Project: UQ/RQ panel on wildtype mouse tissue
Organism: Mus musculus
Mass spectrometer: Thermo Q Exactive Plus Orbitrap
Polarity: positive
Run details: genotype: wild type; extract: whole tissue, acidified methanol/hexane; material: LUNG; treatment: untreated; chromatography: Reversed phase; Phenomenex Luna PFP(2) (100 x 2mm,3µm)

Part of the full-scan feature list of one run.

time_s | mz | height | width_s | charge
324 | 847.628 | 3.1e4 | 7 | -
324 | 970.780 | 2.8e4 | 7 | 1
324 | 930.698 | 2.7e4 | 4 | -
324 | 742.549 | 2.6e4 | 6 | -
324 | 789.533 | 2.2e4 | 7 | -
324 | 854.588 | 2.1e4 | 9 | -
324 | 694.466 | 2.0e4 | 7 | -
324 | 771.619 | 2.0e4 | 5 | -
325 | 753.582 | 5.3e4 | 4 | 1
325 | 916.792 | 5.0e4 | 4 | -
325 | 801.595 | 4.7e4 | 6 | -
325 | 801.484 | 4.0e4 | 22 | -
325 | 906.654 | 3.6e4 | 23 | -
325 | 748.523 | 3.4e4 | 4 | -
325 | 836.731 | 3.3e4 | 9 | -
325 | 862.619 | 3.2e4 | 46 | -
325 | 640.342 | 3.1e4 | 15 | -
325 | 855.627 | 3.1e4 | 7 | -
325 | 961.715 | 3.0e4 | 24 | -
325 | 737.488 | 2.9e4 | 5 | -
325 | 851.576 | 2.8e4 | 12 | -
325 | 903.593 | 2.5e4 | 10 | -
325 | 860.717 | 2.4e4 | 6 | -
325 | 797.659 | 2.2e4 | 11 | -
325 | 777.566 | 2.1e4 | 4 | -
325 | 978.707 | 2.1e4 | 7 | -
325 | 831.487 | 2.0e4 | 32 | -
325 | 904.613 | 2.0e4 | 5 | -
325 | 746.546 | 3.3e4 | 15 | -
325 | 889.780 | 3.1e4 | 7 | -
325 | 810.542 | 3.1e4 | 44 | -
325 | 729.524 | 2.5e4 | 58 | -
326 | 837.566 | 4.6e4 | 20 | -
326 | 793.548 | 4.3e4 | 59 | -
326 | 647.473 | 4.1e4 | 7 | 1
326 | 889.636 | 3.9e4 | 9 | -
326 | 700.410 | 3.3e4 | 47 | -
326 | 955.730 | 3.3e4 | 20 | 1
326 | 788.611 | 3.3e4 | 13 | -
326 | 977.707 | 3.0e4 | 23 | 1
